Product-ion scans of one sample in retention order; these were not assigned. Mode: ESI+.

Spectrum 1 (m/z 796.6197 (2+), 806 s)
264.2675	999
164.0086	370
250.2528	356
120.9660	262
146.9814	245
71.0855	239
57.0699	234
184.0733	228
86.0962	184
655.5629	180
737.5372	171
252.2669	155
633.5808	130
95.0852	125
81.0698	108
591.5723	98
69.0697	85
618.6154	83
282.2767	83
573.6895	76
613.5541	75
285.4536	73

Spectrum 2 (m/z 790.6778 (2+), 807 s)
184.0731	999
86.0962	79
185.0767	30
124.9997	28

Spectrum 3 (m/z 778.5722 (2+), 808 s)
120.9658	999
164.0076	594
307.2974	384
81.0697	324
577.3835	286
95.0852	284
735.5155	267
184.5531	234
79.0537	226
184.0418	208
92.6429	205
200.2609	197
84.3832	190
129.7159	190
62.1071	188
55.0546	187
113.0041	186
57.9262	169
57.0699	159

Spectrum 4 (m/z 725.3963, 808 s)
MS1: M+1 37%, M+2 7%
95.0852	999
91.9980	815
57.0699	686
340.0049	598
71.0856	538
97.1013	533
109.1007	466
111.1163	421

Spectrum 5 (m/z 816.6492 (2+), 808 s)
184.0731	999
185.0766	117
86.0962	72
124.9996	37

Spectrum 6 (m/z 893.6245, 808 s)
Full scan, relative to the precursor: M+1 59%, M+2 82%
652.5976	999
776.5909	626
86.0963	370
146.9815	320
835.6613	252
91.9909	167
184.0724	128
828.9471	126
483.4041	96
345.0275	92
113.9946	85
89.0643	82
65.0862	76

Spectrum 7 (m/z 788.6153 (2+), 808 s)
184.0731	999
86.0963	70
185.0765	66
124.9992	35

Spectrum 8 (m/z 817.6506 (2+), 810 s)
184.0732	999
185.0768	164
86.0963	87
186.0780	41
124.9997	36

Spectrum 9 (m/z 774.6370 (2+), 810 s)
633.5801	999
184.0731	963
95.0854	290
57.0700	227
81.0697	203
71.0854	192
83.0854	181
97.1011	181
109.1012	157
69.0698	146
85.1011	138
67.0543	116
111.1168	78
135.1165	77
123.1163	75
121.1007	67
86.0964	60
93.0698	46
55.0544	46
265.2515	45
308.2937	36
137.1323	35

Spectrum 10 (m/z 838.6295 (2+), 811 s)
146.9815	999
655.6174	572
86.0962	450
779.5967	201
633.5776	129
654.5975	111
184.0730	109
95.0853	76
83.0854	57
91.9984	55
81.0696	43
653.5969	40
71.0856	36
71.0725	34
139.7624	33
176.3132	31
235.7986	29
99.2586	25
78.8217	25
103.2613	24
83.5504	23
61.3664	23

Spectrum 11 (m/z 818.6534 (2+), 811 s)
184.0731	999
185.0767	217
186.0775	99
86.0964	76
124.9994	38
167.9796	38
60.0808	21

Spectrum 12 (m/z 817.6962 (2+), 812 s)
184.0731	999
185.0767	135
86.0963	86
124.9996	36
186.0779	23

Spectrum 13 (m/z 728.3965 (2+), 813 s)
57.0701	999
71.0852	899
85.1010	798
81.0698	705
95.0853	703
171.0136	577
109.1014	533
83.0855	519
97.1010	514
385.9723	502
341.9992	488
687.3931	480
220.4439	466
80.4974	447
196.2517	446
166.8457	439
101.9386	419
269.7256	397
117.2053	396
69.1218	386
93.7271	383
82.7894	382

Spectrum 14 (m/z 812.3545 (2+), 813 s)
104.9921	999
184.0732	289
146.9811	131
207.9979	98
86.0963	76
629.5410	41
752.5883	38
81.0698	36
509.5432	30
95.0855	30
223.9340	30
198.8499	28
213.9738	27
305.3760	27
338.5076	27
91.9910	26
124.1177	25
67.0543	24
81.8110	24
84.4006	23
60.1216	22
68.2418	22

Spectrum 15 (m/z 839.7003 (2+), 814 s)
184.0731	999
146.9815	328
86.0963	174
656.5612	121
634.5826	60
780.5582	37
124.9998	34
95.0854	25
109.1011	23

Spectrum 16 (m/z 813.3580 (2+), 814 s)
184.0732	999
86.0963	77
124.9995	34

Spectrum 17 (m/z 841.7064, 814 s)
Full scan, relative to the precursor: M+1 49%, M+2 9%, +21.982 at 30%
184.0732	999
86.0963	88
185.0772	65
146.9815	38
124.9996	32
60.0809	26

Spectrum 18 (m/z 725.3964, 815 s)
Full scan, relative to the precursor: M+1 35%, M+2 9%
95.0855	999
57.0700	787
97.1009	702
85.1011	623
71.0855	586
109.1011	580
81.0698	506
111.1170	430
340.0034	425
83.0852	392
448.8815	348
97.1069	320
179.1780	316
227.8366	307
178.0056	301
261.1683	294

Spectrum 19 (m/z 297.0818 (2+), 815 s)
299.0610	999
283.0299	196
281.0502	106
266.9984	35
91.0573	33
225.0424	28
73.0468	22

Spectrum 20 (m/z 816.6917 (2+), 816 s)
184.0731	999
86.0963	76
124.9997	35
60.0809	20

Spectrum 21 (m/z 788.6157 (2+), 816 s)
184.0732	999
86.0963	72
80.9479	66
124.9997	40
185.0769	36

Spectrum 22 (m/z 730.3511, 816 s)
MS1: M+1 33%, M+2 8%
730.3537	999
316.9851	734
186.1539	628
155.0544	590
102.0313	587
59.0534	563

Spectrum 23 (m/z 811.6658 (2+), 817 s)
628.5990	999
146.9815	805
752.5898	591
86.0963	494
184.0736	308
811.6643	90
209.2025	67
373.6584	65
104.9923	64
271.1892	58
279.3882	58
484.8783	57
237.4622	56
103.2531	52
169.2832	51
61.2234	50
67.9360	50
78.6747	48
86.3433	46

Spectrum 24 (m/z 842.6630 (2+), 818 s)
184.0732	999
86.0963	93
185.0765	40
124.9997	40

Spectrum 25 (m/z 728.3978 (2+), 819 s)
60.0557	999
91.9978	215
171.0140	162
594.6741	141
250.5115	133
59.0607	126
174.5057	121
381.1224	120
83.0855	120
166.5264	119
442.8315	118
180.1233	110
73.6250	108
109.0022	107
57.5214	102
94.2332	99
54.9807	95
52.9178	88

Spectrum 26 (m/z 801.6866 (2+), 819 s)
184.0731	999
660.6000	118
86.0962	72
266.2757	59
95.0853	43
124.9996	43
267.2782	39
83.0854	29
81.0698	27
97.1010	26
659.5945	23
185.0762	22
69.0699	21

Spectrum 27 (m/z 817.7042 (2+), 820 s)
184.0731	999
185.0767	100
86.0962	87
124.9995	33

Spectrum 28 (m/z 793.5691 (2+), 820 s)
184.0730	999
605.5491	394
185.0764	236
95.0851	136
186.0774	105
86.0963	98
57.0700	76
83.0854	66
81.0697	65
97.1010	62
109.1009	59
69.0697	55
85.1009	54
71.0855	49
608.5621	43
265.2522	38
341.3027	38
67.0541	36
124.9998	35
695.9311	30
166.6408	29
272.7243	28

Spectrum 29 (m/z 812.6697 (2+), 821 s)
146.9815	999
629.6014	863
184.0730	709
753.5953	640
86.0964	526
104.9920	404
207.9978	343
266.2745	252
607.6179	192
628.5992	169
632.6285	134
752.5875	109
120.9655	97
57.0701	88
159.0364	83
86.1007	81
124.7189	78
180.6952	76
112.5986	74
193.3380	74
67.0539	72
103.0059	67

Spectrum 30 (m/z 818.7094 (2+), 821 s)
184.0731	999
185.0768	170
86.0962	76
186.0779	42
124.9996	39

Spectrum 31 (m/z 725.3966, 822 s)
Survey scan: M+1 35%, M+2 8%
95.0853	999
57.0700	762
81.0697	631
71.0854	563
340.0023	562
109.1010	525
97.1011	474
111.1164	428
463.9295	414
91.9916	407
89.1056	384
505.3630	375
83.0855	373
270.3085	366
349.8346	350

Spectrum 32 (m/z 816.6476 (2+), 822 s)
184.0731	999
86.0962	82
185.0768	66
124.9995	32

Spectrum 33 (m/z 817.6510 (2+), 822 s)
184.0730	999
86.0962	75
185.0767	72
124.9995	34

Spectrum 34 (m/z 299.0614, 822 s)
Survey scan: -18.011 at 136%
285.0276	999
283.0484	471
299.0618	397
91.0571	160
73.0469	125
268.9952	110
135.0035	76
257.9454	68
191.1363	65
191.1178	62

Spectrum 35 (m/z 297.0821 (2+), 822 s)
299.0610	999
283.0297	186
281.0503	104
266.9982	33
91.0572	29
225.0423	26
73.0467	26

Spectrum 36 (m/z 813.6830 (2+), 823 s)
184.0732	999
86.0962	92
630.6041	60
146.9817	46
754.5970	37
124.9993	33
266.2741	24

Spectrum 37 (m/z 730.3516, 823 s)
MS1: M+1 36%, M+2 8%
60.0557	999
184.0722	617
730.3508	615
277.0166	572
682.1890	559
301.2049	536
173.8277	511
304.7657	491
121.0429	420
83.0048	411
57.0470	341

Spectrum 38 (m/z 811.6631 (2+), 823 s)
146.9813	999
628.6002	971
264.2675	883
265.2712	807
752.5941	569
86.0964	452
184.0734	363
252.2672	192
606.6179	166
253.2717	139
811.6617	105
294.9234	81
355.8492	81
342.1810	80
152.8232	78
396.5777	77
70.1149	77
104.6632	75
96.1785	74
189.1217	73
271.8522	73
203.5093	70

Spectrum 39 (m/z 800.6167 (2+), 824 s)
659.5946	999
184.0731	852
95.0853	325
83.0854	252
81.0698	221
69.0697	205
266.2748	202
97.1010	196
109.1011	185
135.1164	122
121.1006	114
67.0542	107
57.0699	106
71.0854	85
308.2941	83
577.6841	74
86.0963	73
149.1323	70
473.1350	66
395.3531	64
484.6448	62
111.1161	60

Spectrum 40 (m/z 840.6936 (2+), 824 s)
184.0730	999
657.6240	617
146.9816	563
781.6227	342
86.0964	337
635.6389	83
87.0995	73
656.6171	68
124.9997	54
240.8938	52
630.3035	49
185.0756	49
686.9528	49
97.9568	48
224.9891	47
219.2367	46
85.8539	45
126.2774	44
309.5683	44
103.6267	41
215.3309	41
121.2568	40

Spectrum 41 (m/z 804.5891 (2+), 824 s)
184.0730	999
185.0768	123
86.0962	68
124.9994	37
120.9661	33
164.0079	26

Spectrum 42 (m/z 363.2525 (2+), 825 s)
149.0231	999
57.0700	796
99.1169	25

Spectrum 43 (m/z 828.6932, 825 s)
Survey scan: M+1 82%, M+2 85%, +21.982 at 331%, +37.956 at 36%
264.2679	999
184.0731	644
252.2678	204
630.6160	98
282.2780	81
185.0761	61
86.0962	56
618.6169	35
648.6226	35
632.6289	34
95.0853	29
124.9999	26
81.0697	25
79.0540	21
109.1013	21
69.0696	20

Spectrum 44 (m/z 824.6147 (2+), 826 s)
641.6026	999
184.0733	833
86.0963	465
146.9814	423
397.3670	347
683.5952	340
765.5972	324
71.0854	181
95.0855	159
81.0698	154
109.1010	109
67.0541	101
119.0855	98
91.0541	95
69.0697	94
85.1011	93
264.2674	91
93.0697	87
166.0141	86
131.0853	77
120.9665	75
551.4990	74

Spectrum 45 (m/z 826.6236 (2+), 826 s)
184.0732	999
643.6083	763
397.3679	463
146.9814	388
95.0854	338
86.0963	309
767.5942	288
685.6069	257
81.0697	227
167.9794	227
683.5949	194
109.1011	190
71.0853	180
97.1013	170
91.0540	157
85.1012	140
83.0853	131
621.4449	127
69.0698	117
67.0542	117
124.9366	117
203.1791	108

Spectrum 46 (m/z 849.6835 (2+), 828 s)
666.6125	999
146.9814	386
86.0962	378
790.5994	331
184.0731	289
661.6099	191
120.9657	162
95.0853	145
296.6252	111
128.0807	104
143.8358	103
144.3915	101
76.0863	82

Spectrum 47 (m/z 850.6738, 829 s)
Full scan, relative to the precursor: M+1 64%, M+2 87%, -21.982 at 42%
850.6723	999
184.0736	53
484.3242	49
667.6179	25
464.5585	14
71.0856	13

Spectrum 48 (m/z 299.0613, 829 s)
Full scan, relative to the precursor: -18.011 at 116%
285.0268	999
283.0491	455
299.0617	443
268.9967	244
73.0467	103
135.0030	84
227.0409	80
267.0176	77
271.9144	71
272.7029	70
91.0569	69
182.1462	62
86.0649	55
61.9357	51

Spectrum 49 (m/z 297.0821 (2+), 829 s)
299.0610	999
283.0299	189
281.0501	104
266.9984	37
91.0572	30
225.0423	24
73.0466	22

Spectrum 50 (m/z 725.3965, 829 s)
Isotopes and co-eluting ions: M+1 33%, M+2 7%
57.0700	999
81.0697	824
678.4099	821
483.2051	783
144.1381	773
615.2243	753
95.0851	722
386.3618	651
124.9848	616
265.8733	600
343.3669	588

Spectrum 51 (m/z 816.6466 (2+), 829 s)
184.0730	999
86.0963	76
185.0766	73
124.9995	32

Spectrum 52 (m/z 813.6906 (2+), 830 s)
266.2747	999
184.0731	765
267.2780	530
253.2714	161
86.0962	99
633.6281	92
254.2751	91
265.2715	82
284.2846	55
635.6474	53
285.2884	42
264.2685	37
124.9999	27
84.0716	25
632.6215	23
91.9978	22
62.0510	21
83.0856	21
57.0529	20

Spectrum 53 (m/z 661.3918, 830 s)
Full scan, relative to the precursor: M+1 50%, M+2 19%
229.0008	999
213.0062	422
171.0134	381
197.0112	243
337.1104	207
91.0541	163
323.0948	157
247.0115	153
357.1353	146
214.9856	142
355.1211	100
343.1200	87
392.3075	77
644.5885	70
339.1269	68
153.0034	67
91.9984	66
172.0131	58
391.3033	53
359.1179	42
528.5879	41
232.9959	40

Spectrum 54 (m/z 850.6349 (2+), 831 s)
184.0733	999
484.3231	983
667.6180	706
423.3816	526
709.6097	331
146.9815	286
390.7610	285
86.0961	281
411.7671	258
286.7366	254
477.7671	239
82.5211	225
95.0859	225
90.8861	220
302.2421	213
67.0543	213
202.3881	211
69.0702	210
72.0946	207
217.3946	204
97.1017	204
212.5936	198

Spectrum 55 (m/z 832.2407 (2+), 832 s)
184.0732	999
266.2748	234
355.0694	195
299.0612	185
239.0946	153
91.0573	115
267.2787	110
185.0779	83
73.0468	79
285.0091	79
86.0963	78
167.0547	77
359.0273	70
253.2711	66
225.0429	60
415.0341	40
149.0449	38
344.9761	33
124.9997	31
418.9944	25
265.2712	24
617.0658	22

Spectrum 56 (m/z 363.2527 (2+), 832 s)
149.0231	999
57.0700	847
167.0336	34

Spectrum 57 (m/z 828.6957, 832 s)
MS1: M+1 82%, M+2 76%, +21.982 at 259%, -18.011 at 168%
264.2679	999
184.0731	979
252.2682	192
630.6169	98
185.0766	96
282.2784	86
86.0962	75
618.6101	45
81.0697	44
95.0856	27
121.1005	27
93.0698	26
648.6284	26
67.0541	24
109.1013	22

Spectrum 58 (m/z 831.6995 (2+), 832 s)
184.0732	999
266.2746	217
267.2784	145
355.0701	111
299.0609	104
86.0964	81
239.0942	79
91.0573	65
633.6232	51
167.0552	47
359.0282	47
253.2717	42
225.0438	39
285.0101	38
185.0771	38
124.9990	38
254.2753	35
73.0466	34
265.2713	32
264.2664	30
344.9753	25
221.0835	25

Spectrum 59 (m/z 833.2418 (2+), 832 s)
184.0730	999
91.0572	295
299.0616	290
355.0695	247
239.0944	219
356.0698	188
300.0614	171
167.0551	167
359.0283	162
73.0468	162
285.0088	144
225.0432	114
286.0086	109
240.0943	105
360.0266	101
185.0771	94
266.2742	88
86.0964	83
149.0446	65
344.9763	59
267.2783	59
281.0507	56

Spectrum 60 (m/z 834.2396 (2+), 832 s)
184.0728	999
355.0677	431
299.0605	375
357.0674	295
239.0939	225
356.0686	217
285.0088	174
301.0588	170
747.4885	169
359.0280	160
300.0612	160
167.0550	150
225.0422	123
417.0342	90
361.0266	83
185.0762	82
287.0073	67
360.0276	66
149.0446	65
241.0920	54
415.0354	50
666.5790	44

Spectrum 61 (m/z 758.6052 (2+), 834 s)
367.3191	999
184.0731	470
395.3511	265
69.0698	203
95.0853	197
81.0696	187
97.1010	169
83.0854	164
294.3145	150
392.2921	141
109.1009	138
67.0543	127
57.0700	125
135.1169	103
71.0853	92
121.1015	90
293.2822	85
337.4276	84
111.1166	81
173.9655	78
310.1183	75
299.0631	75

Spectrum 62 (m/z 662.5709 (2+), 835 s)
341.3033	999
229.0013	772
91.0541	344
230.0015	331
95.0853	285
71.0854	280
213.0055	256
171.0132	247
203.1785	242
81.0698	215
57.0699	205
197.0107	181
85.1010	173
91.9919	146
247.0117	144
83.0855	141
214.9861	139
287.2370	131
109.1009	128
67.0540	125
105.0697	120
214.0061	119

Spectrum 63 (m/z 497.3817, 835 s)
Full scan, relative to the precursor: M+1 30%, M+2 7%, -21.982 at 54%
497.3754	999
91.9918	706
258.7688	419
271.0258	387
449.7129	380
408.8525	377
175.1459	350
59.9216	347
297.2870	342
353.2107	319

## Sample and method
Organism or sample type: Homo sapiens
MS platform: Thermo Q Exactive Orbitrap
Preparation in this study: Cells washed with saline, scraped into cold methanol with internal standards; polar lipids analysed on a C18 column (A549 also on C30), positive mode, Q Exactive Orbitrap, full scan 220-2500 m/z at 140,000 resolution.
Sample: time: 24 hours; method: reversed phase C18, positive mode; material: lung cancer cells; genotype: wild type; treatment: 13C3 serine tracer; strain: A549
Study: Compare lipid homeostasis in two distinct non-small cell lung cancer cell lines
